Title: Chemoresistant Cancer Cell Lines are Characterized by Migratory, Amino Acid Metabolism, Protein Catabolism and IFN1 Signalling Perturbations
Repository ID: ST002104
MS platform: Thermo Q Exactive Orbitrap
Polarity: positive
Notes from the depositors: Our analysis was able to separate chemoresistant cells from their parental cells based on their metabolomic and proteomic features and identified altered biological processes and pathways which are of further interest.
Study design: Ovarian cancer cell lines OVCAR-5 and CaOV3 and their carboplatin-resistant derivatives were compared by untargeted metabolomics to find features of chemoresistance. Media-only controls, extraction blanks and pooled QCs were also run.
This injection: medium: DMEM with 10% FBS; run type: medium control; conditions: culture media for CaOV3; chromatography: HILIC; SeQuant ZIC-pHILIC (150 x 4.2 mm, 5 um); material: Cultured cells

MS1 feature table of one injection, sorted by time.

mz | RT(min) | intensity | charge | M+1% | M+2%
309.944 | 9.28 | 1.8e6 | - | - | -
177.986 | 9.28 | 1.6e6 | - | - | -
483.812 | 9.28 | 1.2e6 | - | - | -
146.957 | 9.28 | 1.2e6 | - | - | -
114.091 | 9.28 | 9.4e5 | - | - | -
119.090 | 9.28 | 9.0e5 | - | - | -
395.215 | 9.28 | 7.4e5 | - | - | -
347.136 | 9.28 | 7.0e5 | - | - | -
225.132 | 9.28 | 6.9e5 | - | - | -
152.022 | 9.28 | 6.6e5 | - | - | -
487.809 | 9.30 | 1.6e6 | - | - | -
407.214 | 9.30 | 8.8e5 | - | - | -
249.107 | 9.31 | 1.2e6 | - | - | -
123.955 | 9.31 | 9.0e5 | - | - | -
171.149 | 9.31 | 7.8e5 | - | - | -
229.181 | 9.31 | 7.6e5 | - | - | -
92.058 | 9.31 | 6.9e5 | - | - | -
394.880 | 9.33 | 3.9e6 | - | - | -
486.292 | 9.33 | 3.0e6 | - | - | -
485.811 | 9.33 | 2.0e6 | - | - | -
86.071 | 9.33 | 1.2e6 | - | - | -
300.204 | 9.33 | 9.8e5 | - | - | -
148.061 | 9.34 | 3.8e6 | - | - | -
175.987 | 9.34 | 3.4e6 | - | - | -
398.876 | 9.34 | 2.6e6 | - | - | -
276.728 | 9.34 | 1.5e6 | - | - | -
186.124 | 9.34 | 1.2e6 | - | - | -
349.766 | 9.36 | 1.6e6 | - | - | -
158.118 | 9.36 | 1.3e6 | - | - | -
388.943 | 9.36 | 1.3e6 | - | - | -
195.122 | 9.36 | 7.5e5 | - | - | -
402.105 | 9.36 | 7.3e5 | - | - | -
339.141 | 9.37 | 2.3e6 | - | - | -
145.030 | 9.37 | 1.7e6 | - | - | -
386.945 | 9.37 | 1.0e6 | - | - | -
416.779 | 9.37 | 8.8e5 | - | - | -
227.187 | 9.37 | 8.4e5 | - | - | -
215.139 | 9.37 | 7.2e5 | - | - | -
144.959 | 9.40 | 3.0e6 | - | - | -
130.966 | 9.40 | 2.8e6 | - | - | -
147.002 | 9.40 | 2.0e6 | - | - | -
330.123 | 9.40 | 9.5e5 | - | - | -
104.959 | 9.40 | 9.3e5 | - | - | -
322.828 | 9.40 | 8.5e5 | - | - | -
413.289 | 9.42 | 9.6e5 | - | - | -
353.116 | 9.42 | 7.7e5 | - | - | -
153.859 | 9.42 | 6.8e5 | - | - | -
316.137 | 9.45 | 1.7e6 | - | - | -
237.087 | 9.45 | 1.7e6 | - | - | -
375.239 | 9.47 | 1.5e6 | - | - | -
168.077 | 9.47 | 7.9e5 | - | - | -
146.934 | 9.47 | 7.6e5 | - | - | -
314.913 | 9.47 | 7.2e5 | - | - | -
250.051 | 9.48 | 2.5e6 | - | - | -
244.878 | 9.48 | 2.0e6 | - | - | -
226.082 | 9.48 | 1.7e6 | - | - | -
242.880 | 9.48 | 1.2e6 | - | - | -
298.115 | 9.48 | 1.2e6 | - | - | -
316.911 | 9.48 | 9.6e5 | - | - | -
166.980 | 9.48 | 8.4e5 | - | - | -
131.962 | 9.48 | 8.3e5 | - | - | -
100.039 | 9.48 | 7.6e5 | - | - | -
181.053 | 9.48 | 7.4e5 | - | - | -
445.165 | 9.50 | 1.5e6 | - | - | -
289.118 | 9.50 | 1.4e6 | - | - | -
175.119 | 9.50 | 1.1e6 | - | - | -
144.102 | 9.50 | 9.3e5 | - | - | -
423.183 | 9.50 | 7.2e5 | - | - | -
139.050 | 9.50 | 6.9e5 | - | - | -
210.899 | 9.51 | 1.2e6 | - | - | -
174.076 | 9.51 | 9.1e5 | - | - | -
190.107 | 9.51 | 8.3e5 | - | - | -
146.968 | 9.54 | 2.0e6 | - | - | -
276.144 | 9.54 | 2.0e6 | - | - | -
246.876 | 9.54 | 9.6e5 | - | - | -
212.053 | 9.54 | 9.1e5 | - | - | -
178.086 | 9.56 | 2.2e6 | - | - | -
210.050 | 9.56 | 1.5e6 | - | - | -
166.056 | 9.56 | 1.2e6 | - | - | -
383.218 | 9.56 | 9.4e5 | - | - | -
194.085 | 9.57 | 1.7e6 | - | - | -
212.068 | 9.57 | 8.6e5 | - | - | -
176.092 | 9.57 | 7.3e5 | - | - | -
235.689 | 9.57 | 7.1e5 | - | - | -
166.113 | 9.59 | 3.6e6 | - | - | -
144.963 | 9.59 | 3.3e6 | - | - | -
120.097 | 9.59 | 1.0e6 | - | - | -
413.289 | 9.59 | 9.7e5 | - | - | -
166.062 | 9.60 | 3.8e6 | - | - | -
355.150 | 9.60 | 3.5e6 | - | - | -
166.105 | 9.60 | 3.4e6 | - | - | -
144.998 | 9.60 | 2.8e6 | - | - | -
478.147 | 9.60 | 2.4e6 | - | - | -
378.177 | 9.60 | 1.9e6 | - | - | -
146.997 | 9.60 | 1.1e6 | - | - | -
120.066 | 9.60 | 1.1e6 | - | - | -
215.094 | 9.60 | 9.2e5 | - | - | -
207.113 | 9.62 | 2.1e6 | - | - | -
392.079 | 9.62 | 1.6e6 | - | - | -
341.192 | 9.62 | 9.3e5 | - | - | -
462.350 | 9.62 | 9.1e5 | - | - | -
353.147 | 9.62 | 6.8e5 | - | - | -
300.204 | 9.63 | 1.0e6 | - | - | -
119.090 | 9.63 | 7.9e5 | - | - | -
121.078 | 9.63 | 7.9e5 | - | - | -
103.951 | 9.63 | 7.6e5 | - | - | -
188.068 | 9.65 | 3.8e6 | - | - | -
131.049 | 9.65 | 3.4e6 | - | - | -
107.049 | 9.65 | 2.2e6 | - | - | -
557.158 | 9.65 | 2.1e6 | 1 | 40 | 56
356.153 | 9.65 | 9.7e5 | - | - | -
193.095 | 9.65 | 8.5e5 | - | - | -
121.089 | 9.65 | 7.9e5 | - | - | -
167.084 | 9.66 | 2.3e6 | - | - | -
175.110 | 9.66 | 1.7e6 | - | - | -
190.086 | 9.66 | 1.5e6 | - | - | -
414.060 | 9.66 | 7.4e5 | - | - | -
267.059 | 9.66 | 7.2e5 | - | - | -
202.108 | 9.68 | 2.3e6 | - | - | -
393.083 | 9.68 | 1.1e6 | - | - | -
144.081 | 9.68 | 1.0e6 | - | - | -
394.078 | 9.68 | 6.6e5 | - | - | -
332.170 | 9.69 | 3.5e6 | - | - | -
166.028 | 9.69 | 1.9e6 | - | - | -
212.116 | 9.69 | 1.2e6 | - | - | -
269.125 | 9.69 | 7.8e5 | - | - | -
232.190 | 9.69 | 7.0e5 | - | - | -
111.081 | 9.69 | 6.8e5 | - | - | -
271.033 | 9.71 | 2.1e6 | - | - | -
212.074 | 9.71 | 1.6e6 | - | - | -
227.677 | 9.71 | 1.2e6 | - | - | -
120.072 | 9.71 | 1.0e6 | - | - | -
331.254 | 9.71 | 9.7e5 | - | - | -
392.254 | 9.71 | 9.2e5 | - | - | -
322.867 | 9.71 | 8.0e5 | - | - | -
214.100 | 9.72 | 1.9e6 | - | - | -
91.054 | 9.72 | 1.6e6 | - | - | -
269.075 | 9.72 | 9.3e5 | - | - | -
156.077 | 9.74 | 1.4e6 | - | - | -
235.081 | 9.74 | 1.2e6 | - | - | -
404.185 | 9.75 | 2.1e6 | - | - | -
149.023 | 9.75 | 1.1e6 | - | - | -
356.279 | 9.75 | 8.3e5 | - | - | -
184.118 | 9.77 | 3.2e6 | - | - | -
131.162 | 9.77 | 1.3e6 | - | - | -
340.739 | 9.77 | 8.3e5 | - | - | -
244.878 | 9.78 | 1.1e6 | - | - | -
472.376 | 9.78 | 8.9e5 | - | - | -
372.751 | 9.78 | 8.8e5 | - | - | -
128.071 | 9.78 | 8.3e5 | - | - | -
144.959 | 9.80 | 3.2e6 | - | - | -
166.059 | 9.80 | 2.8e6 | - | - | -
166.109 | 9.80 | 2.4e6 | - | - | -
146.958 | 9.80 | 1.4e6 | - | - | -
147.001 | 9.80 | 1.4e6 | - | - | -
144.937 | 9.80 | 1.4e6 | - | - | -
212.129 | 9.80 | 1.1e6 | - | - | -
212.055 | 9.80 | 9.7e5 | - | - | -
145.001 | 9.81 | 2.9e6 | - | - | -
302.125 | 9.81 | 2.0e6 | - | - | -
144.102 | 9.83 | 1.6e6 | - | - | -
189.074 | 9.83 | 1.5e6 | - | - | -
139.050 | 9.83 | 7.2e5 | - | - | -
175.002 | 9.87 | 9.1e5 | - | - | -
158.081 | 9.89 | 2.6e6 | - | - | -
144.998 | 9.89 | 2.3e6 | - | - | -
130.063 | 9.89 | 1.7e6 | - | - | -
241.992 | 9.89 | 1.1e6 | - | - | -
132.065 | 9.89 | 7.0e5 | - | - | -
104.071 | 9.90 | 2.7e6 | - | - | -
130.060 | 9.90 | 2.3e6 | - | - | -
239.994 | 9.90 | 2.0e6 | - | - | -
176.092 | 9.90 | 1.2e6 | - | - | -
472.177 | 9.90 | 8.6e5 | - | - | -
181.053 | 9.90 | 7.3e5 | - | - | -
295.066 | 9.92 | 1.5e6 | - | - | -
303.056 | 9.92 | 1.1e6 | - | - | -
131.048 | 9.92 | 8.9e5 | - | - | -
416.779 | 9.92 | 7.1e5 | - | - | -
328.927 | 9.94 | 1.2e6 | - | - | -
330.925 | 9.94 | 9.9e5 | - | - | -
245.150 | 9.94 | 9.7e5 | - | - | -
212.079 | 9.94 | 7.5e5 | - | - | -
228.098 | 9.95 | 3.2e6 | - | - | -
144.963 | 9.97 | 2.9e6 | - | - | -
130.035 | 9.97 | 2.5e6 | - | - | -
145.005 | 9.97 | 2.3e6 | - | - | -
130.069 | 9.97 | 1.9e6 | - | - | -
191.067 | 9.97 | 1.5e6 | - | - | -
147.003 | 9.97 | 1.1e6 | - | - | -
130.010 | 9.97 | 9.4e5 | - | - | -
138.043 | 9.97 | 7.5e5 | - | - | -
148.097 | 9.98 | 3.3e6 | - | - | -
797.243 | 9.98 | 1.5e6 | - | - | -
244.264 | 9.98 | 1.3e6 | - | - | -
130.039 | 10.00 | 2.3e6 | - | - | -
203.082 | 10.00 | 1.2e6 | - | - | -
130.088 | 10.01 | 1.2e6 | - | - | -
171.149 | 10.01 | 9.0e5 | - | - | -
193.058 | 10.01 | 7.8e5 | - | - | -
